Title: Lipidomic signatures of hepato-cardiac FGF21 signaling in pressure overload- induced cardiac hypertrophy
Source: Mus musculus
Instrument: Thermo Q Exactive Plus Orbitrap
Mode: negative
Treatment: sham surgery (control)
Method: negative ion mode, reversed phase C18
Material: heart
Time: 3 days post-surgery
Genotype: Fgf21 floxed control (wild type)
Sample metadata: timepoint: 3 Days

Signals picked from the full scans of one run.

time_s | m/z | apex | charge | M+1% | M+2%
525 | 255.0262 | 7.6e4 | - | - | -
525 | 499.0212 | 7.1e4 | - | - | -
525 | 539.0351 | 7.1e4 | - | - | -
525 | 158.8917 | 6.9e4 | - | - | -
525 | 335.0143 | 6.8e4 | - | - | -
525 | 493.0499 | 6.6e4 | - | - | -
525 | 407.0156 | 6.2e4 | - | - | -
526 | 836.5817 | 2.2e5 | - | - | -
526 | 863.5665 | 1.6e5 | - | - | -
526 | 188.9971 | 1.4e5 | - | - | -
526 | 718.5241 | 8.1e4 | - | - | -
526 | 295.0014 | 7.6e4 | - | - | -
526 | 651.0286 | 6.8e4 | - | - | -
526 | 399.0272 | 6.6e4 | - | - | -
526 | 377.0051 | 6.5e4 | - | - | -
526 | 587.0530 | 6.5e4 | - | - | -
527 | 850.5978 | 1.3e5 | 1 | 63 | -
527 | 405.0174 | 1.2e5 | - | - | -
527 | 365.0248 | 1.1e5 | - | - | -
527 | 569.0245 | 9.2e4 | - | - | -
527 | 358.9957 | 8.1e4 | - | - | -
527 | 413.0259 | 7.4e4 | - | - | -
527 | 531.0270 | 6.9e4 | - | - | -
527 | 927.4914 | 2.2e5 | 1 | 51 | -
527 | 926.4933 | 1.1e5 | - | - | -
527 | 383.0155 | 9.8e4 | - | - | -
527 | 501.0365 | 8.8e4 | - | - | -
527 | 707.0541 | 7.6e4 | - | - | -
527 | 182.9864 | 7.1e4 | - | - | -
527 | 245.0040 | 6.4e4 | - | - | -
528 | 487.0208 | 1.1e5 | - | - | -
528 | 782.5740 | 1.1e5 | - | - | -
528 | 230.9882 | 8.2e4 | - | - | -
528 | 194.9878 | 8.2e4 | - | - | -
528 | 397.0311 | 7.6e4 | - | - | -
529 | 340.8601 | 1.3e5 | - | - | -
529 | 192.9885 | 1.1e5 | - | - | -
529 | 583.0399 | 8.7e4 | - | - | -
529 | 220.8869 | 7.7e4 | - | - | -
529 | 377.0251 | 6.9e4 | - | - | -
529 | 493.0132 | 6.8e4 | - | - | -
529 | 415.0018 | 6.6e4 | - | - | -
529 | 449.0069 | 6.5e4 | - | - | -
529 | 305.0233 | 1.1e5 | - | - | -
529 | 465.0182 | 1.1e5 | - | - | -
529 | 257.0052 | 8.4e4 | - | - | -
529 | 413.0061 | 7.5e4 | - | - | -
529 | 379.0207 | 6.9e4 | - | - | -
529 | 547.0584 | 6.7e4 | - | - | -
530 | 337.0300 | 1.0e5 | - | - | -
530 | 401.0427 | 7.4e4 | - | - | -
530 | 284.9972 | 7.2e4 | - | - | -
530 | 180.9907 | 6.7e4 | - | - | -
531 | 812.5825 | 1.1e5 | 1 | 44 | -
531 | 279.0065 | 8.1e4 | - | - | -
531 | 397.0114 | 6.5e4 | - | - | -
531 | 431.0331 | 6.5e4 | - | - | -
531 | 277.0108 | 6.4e4 | - | - | -
531 | 229.0090 | 1.1e5 | - | - | -
531 | 341.8580 | 1.1e5 | - | - | -
531 | 353.0248 | 9.8e4 | - | - | -
531 | 205.0086 | 8.5e4 | - | - | -
531 | 245.0041 | 8.2e4 | - | - | -
531 | 315.0280 | 7.4e4 | - | - | -
531 | 253.0104 | 7.0e4 | - | - | -
532 | 341.0044 | 1.3e5 | - | - | -
532 | 537.0181 | 8.3e4 | - | - | -
532 | 164.9957 | 7.8e4 | - | - | -
532 | 924.4771 | 7.1e4 | - | - | -
532 | 525.0192 | 6.8e4 | - | - | -
532 | 521.0442 | 6.5e4 | - | - | -
532 | 342.8557 | 1.3e5 | - | - | -
532 | 273.0170 | 1.2e5 | - | - | -
532 | 551.0336 | 9.4e4 | - | - | -
532 | 162.9976 | 9.2e4 | - | - | -
532 | 389.0062 | 8.5e4 | - | - | -
532 | 287.0127 | 7.5e4 | - | - | -
532 | 204.9886 | 7.4e4 | - | - | -
532 | 864.5706 | 7.2e4 | - | - | -
532 | 511.0209 | 7.0e4 | - | - | -
532 | 637.0499 | 6.2e4 | - | - | -
533 | 209.0036 | 1.2e5 | - | - | -
533 | 511.0402 | 9.4e4 | - | - | -
533 | 661.0319 | 7.4e4 | - | - | -
533 | 597.0558 | 7.1e4 | - | - | -
533 | 331.0030 | 6.5e4 | - | - | -
534 | 838.5615 | 2.1e5 | 1 | 57 | -
534 | 212.9973 | 1.0e5 | - | - | -
534 | 419.0332 | 1.1e5 | - | - | -
534 | 303.0076 | 8.7e4 | - | - | -
534 | 245.0039 | 8.2e4 | - | - | -
534 | 358.9959 | 7.8e4 | - | - | -
534 | 195.0066 | 7.7e4 | - | - | -
534 | 223.0194 | 7.6e4 | - | - | -
534 | 295.0015 | 6.7e4 | - | - | -
534 | 481.0301 | 6.4e4 | - | - | -
535 | 241.0103 | 1.6e5 | - | - | -
535 | 373.0111 | 1.4e5 | - | - | -
535 | 234.9997 | 9.5e4 | - | - | -
535 | 176.9970 | 9.3e4 | - | - | -
535 | 194.9234 | 7.8e4 | - | - | -
535 | 315.0079 | 7.5e4 | - | - | -
535 | 874.4708 | 7.2e4 | - | - | -
535 | 221.0037 | 7.0e4 | - | - | -
535 | 940.4714 | 6.4e4 | - | - | -
535 | 529.0676 | 6.3e4 | - | - | -
536 | 850.5618 | 2.5e5 | - | - | -
536 | 479.0339 | 9.2e4 | - | - | -
536 | 595.0402 | 7.3e4 | - | - | -
536 | 525.0559 | 7.1e4 | - | - | -
536 | 467.0145 | 6.4e4 | - | - | -
536 | 152.9957 | 1.2e5 | - | - | -
536 | 212.9972 | 1.1e5 | - | - | -
538 | 808.5886 | 1.7e5 | - | - | -
538 | 923.4750 | 1.1e5 | - | - | -
538 | 1459.0947 | 1.1e5 | - | - | -
538 | 873.5681 | 9.2e4 | - | - | -
538 | 633.0374 | 8.2e4 | - | - | -
538 | 629.0253 | 7.1e4 | - | - | -
538 | 297.1629 | 7.1e4 | - | - | -
538 | 489.0184 | 6.6e4 | - | - | -
538 | 321.0182 | 8.0e4 | - | - | -
538 | 821.5667 | 7.9e4 | - | - | -
538 | 625.0504 | 7.7e4 | - | - | -
538 | 575.0531 | 7.6e4 | - | - | -
539 | 848.4453 | 1.3e5 | - | - | -
539 | 214.9931 | 1.0e5 | - | - | -
539 | 429.0372 | 9.0e4 | - | - | -
539 | 846.4446 | 8.2e4 | - | - | -
539 | 266.9900 | 6.8e4 | - | - | -
539 | 741.5842 | 6.5e4 | - | - | -
540 | 918.5551 | 2.3e5 | - | - | -
540 | 798.4406 | 1.8e5 | 1 | 41 | -
540 | 866.5934 | 1.2e5 | 1 | 55 | -
540 | 1458.0915 | 1.1e5 | - | - | -
540 | 597.0191 | 7.9e4 | - | - | -
540 | 190.9928 | 7.2e4 | - | - | -
540 | 217.0088 | 7.1e4 | - | - | -
540 | 693.0382 | 6.7e4 | - | - | -
540 | 403.0219 | 8.3e4 | - | - | -
540 | 252.9905 | 8.2e4 | - | - | -
540 | 320.9984 | 7.4e4 | - | - | -
540 | 319.0391 | 7.2e4 | - | - | -
540 | 495.0091 | 6.6e4 | - | - | -
541 | 952.5082 | 2.3e5 | - | - | -
541 | 847.4425 | 2.0e5 | - | - | -
541 | 281.0057 | 8.0e4 | - | - | -
541 | 185.0021 | 7.2e4 | - | - | -
541 | 216.9924 | 7.1e4 | - | - | -
541 | 559.0218 | 6.2e4 | - | - | -
542 | 745.5602 | 1.8e5 | - | - | -
542 | 415.0217 | 1.1e5 | - | - | -
542 | 356.9996 | 1.0e5 | - | - | -
542 | 417.0176 | 9.0e4 | - | - | -
542 | 230.9871 | 8.0e4 | - | - | -
542 | 483.0456 | 7.9e4 | - | - | -
542 | 247.0199 | 7.6e4 | - | - | -
542 | 323.0140 | 1.4e5 | - | - | -
542 | 245.0043 | 1.0e5 | - | - | -
542 | 308.9983 | 9.5e4 | - | - | -
542 | 513.0365 | 8.1e4 | - | - | -
542 | 349.0299 | 7.2e4 | - | - | -
542 | 826.5618 | 6.8e4 | - | - | -
542 | 269.0022 | 6.4e4 | - | - | -
543 | 173.9251 | 2.2e5 | - | - | -
543 | 919.5581 | 1.6e5 | - | - | -
543 | 842.5932 | 1.1e5 | - | - | -
543 | 180.9883 | 9.0e4 | - | - | -
543 | 421.0121 | 8.0e4 | - | - | -
543 | 433.0487 | 7.8e4 | - | - | -
543 | 507.0284 | 7.5e4 | - | - | -
543 | 240.9906 | 7.5e4 | - | - | -
543 | 158.8919 | 6.7e4 | - | - | -
543 | 461.0439 | 6.3e4 | - | - | -
544 | 872.5651 | 1.8e5 | - | - | -
544 | 824.5822 | 7.5e4 | - | - | -
544 | 572.4824 | 7.2e4 | - | - | -
544 | 332.9986 | 8.5e4 | - | - | -
544 | 385.0118 | 7.7e4 | - | - | -
544 | 467.0341 | 7.6e4 | - | - | -
544 | 353.0050 | 7.5e4 | - | - | -
545 | 909.4597 | 2.4e5 | 1 | 45 | -
545 | 827.6292 | 1.5e5 | 1 | 56 | -
545 | 152.9957 | 9.4e4 | - | - | -
545 | 808.5510 | 8.9e4 | - | - | -
545 | 955.5091 | 8.6e4 | - | - | -
545 | 651.5026 | 8.4e4 | - | - | -
545 | 307.0025 | 8.2e4 | - | - | -
545 | 459.0280 | 7.5e4 | - | - | -
545 | 862.5610 | 1.1e5 | - | - | -
545 | 336.9936 | 7.4e4 | - | - | -
545 | 591.0286 | 7.1e4 | - | - | -
545 | 224.9979 | 6.9e4 | - | - | -
545 | 264.9911 | 6.4e4 | - | - | -
545 | 348.9936 | 6.4e4 | - | - | -
546 | 599.5014 | 1.6e5 | 1 | 38 | -
546 | 226.9944 | 1.4e5 | - | - | -
546 | 291.0075 | 1.4e5 | - | - | -
546 | 202.9929 | 1.2e5 | - | - | -
546 | 401.0060 | 1.1e5 | - | - | -
546 | 455.0146 | 1.0e5 | - | - | -
546 | 300.9920 | 9.3e4 | - | - | -
546 | 435.0275 | 7.5e4 | - | - | -
546 | 271.0014 | 6.8e4 | - | - | -
546 | 697.0499 | 6.5e4 | - | - | -
547 | 650.4987 | 1.7e5 | - | - | -
547 | 355.0203 | 1.7e5 | - | - | -
547 | 200.1185 | 1.2e5 | - | - | -
547 | 230.9882 | 8.2e4 | - | - | -
547 | 171.0064 | 6.9e4 | - | - | -
547 | 209.0036 | 1.2e5 | - | - | -
547 | 368.9998 | 8.5e4 | - | - | -
547 | 344.9985 | 6.2e4 | - | - | -
548 | 170.9863 | 1.6e5 | - | - | -
548 | 387.0269 | 1.2e5 | - | - | -
548 | 697.4916 | 1.2e5 | - | - | -
548 | 187.1060 | 6.8e4 | - | - | -
549 | 262.9952 | 9.0e4 | - | - | -
549 | 615.0463 | 8.4e4 | - | - | -
549 | 573.0376 | 7.1e4 | - | - | -
549 | 657.0569 | 6.8e4 | - | - | -
549 | 431.0327 | 6.3e4 | - | - | -
549 | 212.9102 | 8.2e4 | - | - | -
549 | 533.0428 | 8.1e4 | - | - | -
549 | 619.0218 | 6.9e4 | - | - | -
550 | 331.0229 | 8.4e4 | - | - | -
550 | 305.0034 | 6.8e4 | - | - | -
550 | 425.0261 | 6.5e4 | - | - | -
550 | 941.4727 | 1.2e5 | - | - | -
550 | 481.0130 | 7.6e4 | - | - | -
550 | 249.0191 | 7.6e4 | - | - | -
550 | 443.0163 | 7.2e4 | - | - | -
551 | 334.9977 | 7.4e4 | - | - | -
551 | 1004.5244 | 6.9e4 | - | - | -
551 | 234.9832 | 6.4e4 | - | - | -
552 | 523.0403 | 9.2e4 | - | - | -
552 | 833.6029 | 8.0e4 | - | - | -
552 | 299.0163 | 7.7e4 | - | - | -
552 | 559.0219 | 7.2e4 | - | - | -
552 | 541.0510 | 7.0e4 | - | - | -
552 | 726.5360 | 1.5e5 | - | - | -
552 | 824.4544 | 1.3e5 | - | - | -
552 | 767.5444 | 1.1e5 | - | - | -
552 | 627.0290 | 6.8e4 | - | - | -
552 | 350.9891 | 6.3e4 | - | - | -
553 | 1003.5227 | 1.3e5 | - | - | -
553 | 529.0309 | 1.1e5 | - | - | -
553 | 152.9956 | 9.7e4 | - | - | -
553 | 545.0259 | 8.3e4 | - | - | -
553 | 647.0530 | 7.8e4 | - | - | -
553 | 603.0477 | 6.9e4 | - | - | -
553 | 969.5736 | 6.3e4 | - | - | -
553 | 503.0159 | 7.5e4 | - | - | -
553 | 637.0331 | 7.5e4 | - | - | -
553 | 575.0355 | 6.8e4 | - | - | -
553 | 531.0096 | 6.8e4 | - | - | -
553 | 705.0383 | 6.7e4 | - | - | -
553 | 258.9008 | 6.4e4 | - | - | -
554 | 171.0188 | 8.9e4 | - | - | -
554 | 401.0060 | 8.5e4 | - | - | -
554 | 230.9881 | 7.2e4 | - | - | -
555 | 862.5976 | 1.1e5 | - | - | -
555 | 858.6044 | 2.1e5 | - | - | -
555 | 561.0373 | 1.1e5 | - | - | -
555 | 399.0104 | 1.0e5 | - | - | -
556 | 913.5829 | 1.9e5 | - | - | -
556 | 795.5728 | 1.9e5 | - | - | -
556 | 361.0132 | 8.3e4 | - | - | -
556 | 285.0006 | 8.3e4 | - | - | -
556 | 735.0484 | 7.6e4 | - | - | -
556 | 315.0277 | 6.4e4 | - | - | -
556 | 889.5811 | 1.4e5 | - | - | -
556 | 495.0291 | 1.1e5 | - | - | -
556 | 933.4312 | 9.9e4 | - | - | -
556 | 413.0258 | 8.9e4 | - | - | -
556 | 321.0182 | 6.3e4 | - | - | -
557 | 609.0385 | 1.2e5 | - | - | -
557 | 349.0134 | 1.2e5 | - | - | -
557 | 605.0265 | 8.8e4 | - | - | -
557 | 729.0562 | 8.1e4 | - | - | -
557 | 509.0244 | 8.1e4 | - | - | -
557 | 567.0288 | 8.0e4 | - | - | -
558 | 934.4306 | 1.8e5 | 1 | 72 | 82
558 | 497.0243 | 1.2e5 | - | - | -
558 | 267.0099 | 8.4e4 | - | - | -
558 | 477.0381 | 7.9e4 | - | - | -
558 | 555.0296 | 7.3e4 | - | - | -
558 | 381.0199 | 1.0e5 | - | - | -
558 | 327.2337 | 6.9e4 | - | - | -
559 | 786.5471 | 1.3e5 | - | - | -
559 | 218.9880 | 1.2e5 | - | - | -
559 | 445.0322 | 1.0e5 | - | - | -
559 | 559.0413 | 9.1e4 | - | - | -
560 | 789.8153 | 2.0e5 | - | - | -
560 | 497.0080 | 6.3e4 | - | - | -
560 | 889.4756 | 2.6e5 | - | - | -
561 | 639.0657 | 8.6e4 | - | - | -
561 | 623.0544 | 7.9e4 | - | - | -
562 | 791.2709 | 2.7e5 | 1 | 51 | -
562 | 804.5553 | 1.3e5 | - | - | -
562 | 197.7628 | 1.0e5 | - | - | -
562 | 367.0042 | 8.9e4 | - | - | -
562 | 339.2002 | 9.3e4 | - | - | -
563 | 794.5711 | 2.6e5 | - | - | -
563 | 846.5506 | 1.3e5 | - | - | -
563 | 790.8158 | 1.2e5 | - | - | -
564 | 858.5281 | 2.0e5 | - | - | -
564 | 527.0350 | 1.0e5 | - | - | -
564 | 389.0064 | 7.5e4 | - | - | -
565 | 419.2577 | 1.3e5 | - | - | -
565 | 850.5615 | 1.2e5 | - | - | -
565 | 258.9009 | 1.0e5 | - | - | -
565 | 751.5385 | 8.7e4 | - | - | -
565 | 669.0407 | 8.4e4 | - | - | -
566 | 152.9951 | 8.1e4 | - | - | -
566 | 523.0237 | 7.4e4 | - | - | -
566 | 786.5472 | 1.2e5 | - | - | -
566 | 317.0069 | 1.1e5 | - | - | -
566 | 267.0100 | 1.0e5 | - | - | -
566 | 281.0058 | 7.6e4 | - | - | -
567 | 349.0135 | 1.5e5 | - | - | -
567 | 936.4329 | 1.4e5 | - | - | -
567 | 698.5144 | 1.1e5 | - | - | -
567 | 585.0198 | 9.7e4 | - | - | -
567 | 889.5811 | 9.3e4 | - | - | -
567 | 675.0474 | 8.1e4 | - | - | -
567 | 641.0455 | 7.0e4 | - | - | -
567 | 417.0009 | 6.4e4 | - | - | -
568 | 916.4819 | 2.8e5 | 1 | 52 | -
568 | 938.4715 | 2.5e5 | - | - | -
568 | 875.4757 | 1.3e5 | - | - | -
568 | 381.0200 | 8.2e4 | - | - | -
568 | 747.5187 | 7.5e4 | - | - | -
568 | 521.0442 | 7.1e4 | - | - | -
568 | 331.0030 | 7.0e4 | - | - | -
568 | 260.9992 | 6.6e4 | - | - | -
569 | 700.5304 | 1.7e5 | 1 | 47 | -
569 | 941.4736 | 1.3e5 | - | - | -
569 | 319.0027 | 1.1e5 | - | - | -
569 | 463.0229 | 9.5e4 | - | - | -
569 | 245.0041 | 9.1e4 | - | - | -
569 | 220.9838 | 7.4e4 | - | - | -
570 | 736.5302 | 1.6e5 | 1 | 50 | -
570 | 848.4554 | 1.6e5 | 1 | 78 | -
570 | 353.0249 | 1.2e5 | - | - | -
570 | 746.7137 | 1.1e5 | - | - | -
570 | 487.0208 | 1.1e5 | - | - | -
570 | 152.9956 | 1.1e5 | - | - | -
570 | 747.7189 | 9.1e4 | - | - | -
570 | 579.0282 | 8.7e4 | - | - | -
570 | 527.0154 | 8.3e4 | - | - | -
570 | 609.0389 | 7.6e4 | - | - | -
570 | 433.0486 | 7.6e4 | - | - | -
570 | 277.0108 | 7.5e4 | - | - | -
570 | 633.0376 | 7.3e4 | - | - | -
570 | 1029.5387 | 1.2e5 | 1 | 60 | -
570 | 559.0416 | 9.1e4 | - | - | -
570 | 187.1061 | 8.0e4 | - | - | -
570 | 332.9985 | 8.0e4 | - | - | -
570 | 391.2267 | 7.3e4 | - | - | -
570 | 689.0448 | 7.3e4 | - | - | -
570 | 299.0165 | 7.0e4 | - | - | -
570 | 679.0595 | 6.6e4 | - | - | -
571 | 453.0185 | 8.4e4 | - | - | -
571 | 505.0119 | 7.5e4 | - | - | -
571 | 619.0420 | 7.3e4 | - | - | -
571 | 287.0127 | 7.2e4 | - | - | -
571 | 1028.5393 | 7.0e4 | - | - | -
571 | 459.0282 | 6.6e4 | - | - | -
571 | 493.0498 | 6.5e4 | - | - | -
571 | 212.9102 | 1.2e5 | - | - | -
571 | 477.0381 | 6.5e4 | - | - | -
572 | 525.0194 | 8.9e4 | - | - | -
572 | 230.9881 | 8.5e4 | - | - | -
573 | 906.6245 | 1.2e5 | 1 | 59 | -
573 | 625.5170 | 8.8e4 | - | - | -
573 | 224.9980 | 6.3e4 | - | - | -
573 | 722.5037 | 1.7e5 | 1 | 51 | -
573 | 305.0034 | 6.2e4 | - | - | -
574 | 818.5728 | 1.5e5 | - | - | -
574 | 341.0045 | 1.3e5 | - | - | -
574 | 413.0061 | 8.6e4 | - | - | -
574 | 525.0560 | 8.2e4 | - | - | -
574 | 897.4594 | 7.9e4 | - | - | -
574 | 385.0114 | 7.8e4 | - | - | -
574 | 215.0131 | 7.0e4 | - | - | -
574 | 1003.5229 | 6.2e4 | - | - | -
575 | 433.0121 | 1.0e5 | - | - | -
575 | 152.9958 | 9.2e4 | - | - | -
575 | 479.0340 | 9.0e4 | - | - | -
575 | 449.0238 | 7.3e4 | - | - | -
576 | 762.5457 | 2.6e5 | - | - | -
576 | 229.0090 | 1.0e5 | - | - | -
576 | 537.0183 | 8.1e4 | - | - | -
576 | 323.0140 | 1.3e5 | - | - | -
576 | 789.6145 | 1.1e5 | - | - | -
576 | 726.5467 | 7.6e4 | - | - | -
576 | 535.0225 | 6.3e4 | - | - | -
577 | 291.0076 | 1.5e5 | - | - | -
577 | 212.9974 | 1.1e5 | - | - | -
